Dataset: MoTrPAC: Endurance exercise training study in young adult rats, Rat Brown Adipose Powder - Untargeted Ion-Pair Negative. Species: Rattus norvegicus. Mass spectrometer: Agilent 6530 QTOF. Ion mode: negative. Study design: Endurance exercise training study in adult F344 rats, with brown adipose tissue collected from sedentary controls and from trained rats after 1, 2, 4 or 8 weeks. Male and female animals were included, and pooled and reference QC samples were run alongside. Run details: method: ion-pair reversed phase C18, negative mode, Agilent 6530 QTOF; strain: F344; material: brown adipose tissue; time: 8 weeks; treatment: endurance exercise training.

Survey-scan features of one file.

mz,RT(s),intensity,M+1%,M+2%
712.048,821,3.1e3,-,-
760.049,821,3.0e3,-,-
782.058,821,2.7e3,-,-
459.091,821,2.7e3,-,-
826.046,821,2.3e3,-,-
996.741,822,1.1e4,-,-
1081.719,822,8.5e3,-,-
1166.696,822,7.5e3,-,-
868.064,822,4.3e3,-,-
633.021,822,3.5e3,-,-
642.033,822,3.1e3,-,-
748.048,822,2.7e3,-,-
766.054,822,2.7e3,-,-
762.047,822,2.6e3,-,-
826.786,823,1.2e4,-,-
699.024,823,3.6e3,-,-
685.028,823,3.6e3,-,-
682.029,823,2.9e3,-,-
802.055,823,2.3e3,-,-
571.012,824,3.2e3,-,-
730.046,824,3.1e3,-,-
537.343,825,9.9e3,35,-
62.987,825,3.4e3,-,-
768.057,825,2.7e3,-,-
770.052,825,2.6e3,-,-
803.045,825,2.5e3,-,-
838.542,826,9.2e3,52,17
141.017,826,6.0e3,-,-
796.496,826,5.8e3,49,-
525.343,826,5.7e3,-,-
555.250,826,5.5e3,-,-
63.993,826,5.0e3,-,-
621.361,826,5.0e3,-,-
569.012,826,3.2e3,-,-
784.053,826,2.8e3,-,-
445.303,826,2.6e3,-,-
792.054,826,2.4e3,-,-
577.018,826,2.4e3,-,-
823.049,826,2.3e3,-,-
515.314,827,6.3e3,-,-
782.479,827,4.3e3,-,-
280.159,827,4.0e3,-,-
647.030,827,3.8e3,-,-
712.038,827,3.7e3,-,-
712.412,827,2.9e3,-,-
609.016,827,2.7e3,-,-
561.010,827,2.4e3,-,-
231.944,828,6.3e3,-,-
323.186,828,3.7e3,-,-
579.251,828,2.4e3,-,-
752.057,829,3.0e3,-,-
673.019,829,2.6e3,-,-
498.290,830,5.6e3,32,-
988.269,830,4.3e3,-,-
1123.001,830,3.4e3,-,-
964.267,830,2.9e3,-,-
647.021,830,2.8e3,-,-
691.025,830,2.7e3,-,-
834.051,830,2.3e3,-,-
496.305,831,6.1e3,29,-
484.275,831,3.2e3,-,-
514.361,832,2.6e3,-,-
635.013,832,2.5e3,-,-
287.122,833,1.0e4,-,-
475.284,834,7.0e3,-,-
389.308,834,3.2e3,-,-
483.151,834,2.8e3,-,-
685.022,834,2.4e3,-,-
426.260,835,4.6e3,-,-
953.042,835,4.5e3,-,-
472.255,835,3.1e3,-,-
473.218,837,1.2e4,29,-
499.285,837,9.3e3,-,-
572.311,837,2.6e3,-,-
413.196,837,2.4e3,-,-
1038.021,838,3.5e3,-,-
1085.061,838,2.6e3,-,-
1170.063,838,2.5e3,-,-
1151.045,838,2.4e3,-,-
996.740,839,1.0e4,-,-
471.263,839,4.9e3,-,-
1171.060,839,3.1e3,-,-
1099.049,839,2.7e3,-,-
1107.052,839,2.4e3,-,-
1143.055,839,2.4e3,-,-
1117.050,839,2.4e3,-,-
1145.055,839,2.3e3,-,-
171.132,842,3.6e3,-,-
115.916,842,3.1e3,-,-
581.245,843,8.3e3,-,-
497.146,844,1.1e4,24,14
132.919,844,5.0e3,-,-
519.127,844,3.4e3,-,-
682.352,844,2.5e3,-,-
1119.007,845,3.1e3,-,-
472.240,845,2.9e3,-,-
467.266,845,2.7e3,-,-
330.160,845,2.4e3,-,-
944.003,845,2.4e3,-,-
1177.012,846,2.6e3,-,-
471.243,847,6.5e3,-,-
1079.001,847,3.2e3,-,-
1171.016,847,3.1e3,-,-
512.268,847,3.0e3,-,-
1081.002,847,3.0e3,-,-
1153.019,847,2.7e3,-,-
1077.006,847,2.5e3,-,-
1045.010,847,2.4e3,-,-
1146.025,847,2.4e3,-,-
1031.001,847,2.3e3,-,-
868.024,848,4.5e3,-,-
1127.001,848,3.2e3,-,-
1095.005,848,2.9e3,-,-
295.126,848,2.9e3,-,-
1014.998,848,2.7e3,-,-
316.907,849,7.0e3,-,-
1080.988,849,3.7e3,-,-
1121.005,849,3.1e3,-,-
1057.001,849,2.8e3,-,-
449.312,849,2.8e3,-,-
1044.021,849,2.3e3,-,-
130.940,850,1.1e4,-,-
328.185,850,3.6e3,-,-
1185.003,850,3.6e3,-,-
1175.001,850,3.5e3,-,-
1132.995,850,3.5e3,-,-
1038.989,850,3.3e3,-,-
1114.994,850,3.2e3,-,-
1195.010,850,3.2e3,-,-
1019.000,850,2.4e3,-,-
1122.971,851,5.0e3,-,-
1124.996,851,3.7e3,-,-
1163.000,851,3.6e3,-,-
1108.993,851,3.6e3,-,-
1191.002,851,3.5e3,-,-
1183.002,851,3.4e3,-,-
1131.003,851,3.4e3,-,-
1138.997,851,3.4e3,-,-
1181.007,851,3.3e3,-,-
1118.996,851,3.3e3,-,-
1112.992,851,3.2e3,-,-
1028.994,851,3.0e3,-,-
1068.993,851,3.0e3,-,-
1032.991,851,3.0e3,-,-
1022.993,851,2.9e3,-,-
1052.996,851,2.9e3,-,-
1024.989,851,2.6e3,-,-
295.123,851,2.5e3,-,-
990.986,851,2.5e3,-,-
1034.998,851,2.5e3,-,-
984.990,851,2.4e3,-,-
940.993,851,2.4e3,-,-
1016.251,851,2.3e3,62,-
1152.998,852,4.0e3,-,-
1154.999,852,4.0e3,-,-
1143.003,852,3.6e3,-,-
1110.999,852,3.4e3,-,-
1169.009,852,3.2e3,-,-
1086.998,852,3.2e3,-,-
1096.997,852,3.1e3,-,-
1060.997,852,3.0e3,-,-
994.989,852,2.8e3,-,-
1134.016,852,2.6e3,-,-
938.992,852,2.3e3,-,-
283.124,853,6.7e3,-,-
553.277,853,4.6e3,42,-
694.927,853,3.8e3,-,-
1172.997,853,3.8e3,-,-
1098.996,853,3.6e3,-,-
1149.011,853,3.6e3,-,-
1100.998,853,3.5e3,-,-
1140.999,853,3.4e3,-,-
1128.997,853,3.3e3,-,-
1092.999,853,3.1e3,-,-
1106.995,853,3.1e3,-,-
1012.991,853,3.1e3,-,-
1060.013,853,2.7e3,-,-
992.989,853,2.3e3,-,-
826.749,854,1.2e4,-,-
996.696,854,1.1e4,-,-
1166.643,854,7.8e3,-,-
1037.985,854,5.4e3,-,-
1164.013,854,3.6e3,-,-
1159.002,854,3.5e3,-,-
1090.996,854,3.4e3,-,-
1072.995,854,3.3e3,-,-
1074.994,854,3.2e3,-,-
1094.991,854,3.1e3,-,-
1040.993,854,3.0e3,-,-
954.000,854,2.9e3,-,-
415.334,854,2.8e3,-,-
1018.986,854,2.6e3,-,-
468.264,854,2.4e3,-,-
583.254,855,5.0e3,-,-
1178.998,855,3.9e3,83,-
1177.000,855,3.6e3,-,-
1197.004,855,3.5e3,-,-
1186.998,855,3.4e3,-,-
1104.999,855,3.4e3,-,-
1064.991,855,3.4e3,-,-
1113.004,855,3.3e3,-,-
1010.989,855,3.3e3,-,-
1054.995,855,3.2e3,-,-
1151.002,855,3.2e3,-,-
1132.011,855,3.1e3,-,-
241.169,855,3.1e3,-,-
1070.002,855,3.0e3,-,-
1018.005,855,2.9e3,-,-
1062.992,855,2.8e3,-,-
1120.017,855,2.7e3,-,-
1020.993,855,2.5e3,-,-
1006.991,855,2.5e3,-,-
918.984,855,2.5e3,-,-
484.255,856,5.0e3,39,-
1160.999,856,3.6e3,-,-
1144.996,856,3.5e3,-,-
1164.996,856,3.5e3,-,-
1070.996,856,3.5e3,-,-
1030.003,856,3.1e3,-,-
1046.991,856,3.1e3,-,-
293.198,856,3.0e3,-,-
1044.993,856,2.8e3,-,-
971.998,856,2.8e3,-,-
1042.994,856,2.7e3,-,-
573.289,856,2.7e3,-,-
958.989,856,2.7e3,-,-
516.232,856,2.5e3,-,-
992.252,856,2.4e3,62,-
978.986,856,2.3e3,-,-
231.933,857,6.0e3,-,-
295.214,857,4.8e3,-,-
1120.006,857,3.7e3,99,-
1134.997,857,3.6e3,-,-
1182.014,857,3.6e3,-,-
1128.006,857,3.6e3,-,-
1195.002,857,3.4e3,-,-
1066.995,857,3.3e3,95,-
1140.003,857,3.2e3,-,-
1166.014,857,3.2e3,-,-
1003.992,857,3.1e3,-,-
1008.992,857,3.0e3,-,-
1002.991,857,2.8e3,-,-
960.990,857,2.3e3,-,-
434.268,858,6.4e3,25,-
1116.999,858,3.8e3,-,-
1189.005,858,3.6e3,-,-
1156.999,858,3.6e3,87,-
1170.999,858,3.5e3,88,99
1192.013,858,3.5e3,-,-
1088.996,858,3.4e3,106,-
1112.009,858,3.3e3,-,-
1034.001,858,3.3e3,-,-
1074.005,858,3.1e3,-,-
1056.003,858,3.1e3,-,-
1058.993,858,3.0e3,101,-
1078.006,858,3.0e3,-,-
1050.006,858,2.9e3,-,-
1020.001,858,2.9e3,-,-
1000.989,858,2.9e3,-,-
1036.995,858,2.8e3,-,-
1030.991,858,2.6e3,-,-
933.994,858,2.5e3,-,-
974.988,858,2.4e3,-,-
1146.995,859,3.5e3,93,95
1084.003,859,3.2e3,99,99
1102.004,859,3.2e3,-,-
1013.997,859,3.1e3,-,-
1080.004,859,3.1e3,-,-
1160.014,859,3.0e3,-,-
996.986,859,2.8e3,-,-
456.288,859,2.8e3,-,-
329.194,859,2.7e3,-,-
961.993,859,2.3e3,-,-
952.996,860,5.2e3,-,-
266.200,860,4.5e3,-,-
527.293,860,3.8e3,-,-
1052.003,860,3.8e3,-,-
1194.004,860,3.6e3,-,-
1110.007,860,3.6e3,-,-
1136.999,860,3.5e3,-,-
1142.006,860,3.4e3,-,-
1150.012,860,3.3e3,-,-
1124.003,860,3.3e3,-,-
1076.004,860,3.1e3,-,-
1026.992,860,3.0e3,101,-
1012.001,860,2.9e3,-,-
943.994,860,2.3e3,-,-
1198.011,861,3.9e3,-,-
1104.009,861,3.7e3,-,-
1072.004,861,3.7e3,-,-
1152.015,861,3.5e3,-,-
972.232,861,3.5e3,41,-
1174.009,861,3.4e3,-,-
1156.007,861,3.4e3,-,-
1094.007,861,3.3e3,-,-
1058.005,861,3.3e3,-,-
1043.999,861,3.3e3,-,-
989.996,861,3.2e3,-,-
1180.993,861,3.1e3,-,-
1140.009,861,3.1e3,-,-
1100.006,861,3.0e3,-,-
295.143,861,2.9e3,-,-
969.999,861,2.8e3,-,-
981.993,861,2.8e3,-,-
1004.987,861,2.7e3,-,-
987.997,861,2.7e3,87,-
744.924,862,4.4e3,-,-
1066.006,862,3.8e3,-,-
1092.007,862,3.7e3,-,-
1098.007,862,3.5e3,-,-
1146.008,862,3.4e3,-,-
1168.012,862,3.4e3,-,-
1106.008,862,3.4e3,-,-
1096.004,862,3.3e3,-,-
1007.998,862,3.2e3,-,-
1188.014,862,3.2e3,-,-
1088.005,862,3.1e3,-,-
1036.004,862,3.1e3,-,-
1023.993,862,3.1e3,-,-
1040.002,862,3.0e3,-,-
1064.005,862,3.0e3,-,-
1168.999,862,2.8e3,-,-
998.989,862,2.6e3,-,-
939.998,862,2.4e3,-,-
945.994,862,2.3e3,-,-
435.085,863,6.8e3,-,-
520.058,863,5.6e3,-,-
572.287,863,5.5e3,-,-
605.032,863,5.3e3,-,-
774.981,863,4.4e3,-,-
690.006,863,4.3e3,-,-
1118.007,863,3.6e3,-,-
1138.009,863,3.5e3,-,-
1186.014,863,3.5e3,-,-
1070.002,863,3.3e3,-,-
1042.001,863,3.2e3,-,-
1114.008,863,3.2e3,-,-
859.962,863,3.2e3,-,-
1010.132,863,2.5e3,-,-
567.294,864,4.6e3,-,-
1062.000,864,3.4e3,-,-
1144.011,864,3.3e3,-,-
1082.005,864,3.2e3,-,-
1116.007,864,3.2e3,-,-
585.267,864,3.1e3,-,-
1077.999,864,3.1e3,-,-
995.991,864,2.9e3,-,-
951.996,864,2.8e3,-,-
1148.988,864,2.4e3,-,-
440.142,865,5.3e3,-,-
566.291,865,4.6e3,-,-
1126.006,865,3.7e3,-,-
1162.007,865,3.5e3,-,-
1108.005,865,3.4e3,-,-
1154.010,865,3.4e3,-,-
1170.009,865,3.3e3,-,-
807.989,865,3.3e3,-,-
1196.015,865,3.3e3,-,-
1190.012,865,3.2e3,-,-
1136.007,865,3.2e3,-,-
1134.008,865,3.1e3,-,-
1194.015,865,3.1e3,-,-
250.135,865,2.9e3,-,-
1022.000,865,2.9e3,-,-
1046.002,865,2.9e3,-,-
397.124,865,2.8e3,-,-
639.037,865,2.5e3,-,-
963.996,865,2.4e3,-,-
503.296,866,1.1e4,30,-
309.141,866,7.7e3,18,-
948.236,866,4.9e3,42,-
1184.009,866,3.2e3,-,-
1054.004,866,3.2e3,-,-
1032.001,866,3.1e3,-,-
1009.996,866,3.0e3,-,-
927.992,866,2.6e3,72,75
975.999,866,2.6e3,-,-
937.994,866,2.6e3,59,-
1000.006,866,2.4e3,-,-
965.998,866,2.3e3,-,-
976.942,867,7.9e3,-,-
957.166,867,7.4e3,38,22
1042.140,867,7.2e3,37,22
389.293,867,6.3e3,28,-
379.141,867,6.0e3,-,-
1061.914,867,5.7e3,-,-
1146.883,867,4.8e3,28,-
520.267,867,4.5e3,-,-
1176.013,867,3.5e3,-,-
1130.009,867,3.4e3,-,-
1002.000,867,3.4e3,-,-
796.490,867,3.1e3,79,-
1025.999,867,3.0e3,-,-
1160.007,867,3.0e3,-,-
1178.017,867,3.0e3,-,-
648.312,867,3.0e3,-,-
1006.001,867,2.8e3,-,-
991.994,867,2.8e3,-,-
1022.374,867,2.4e3,-,-
360.134,867,2.3e3,-,-
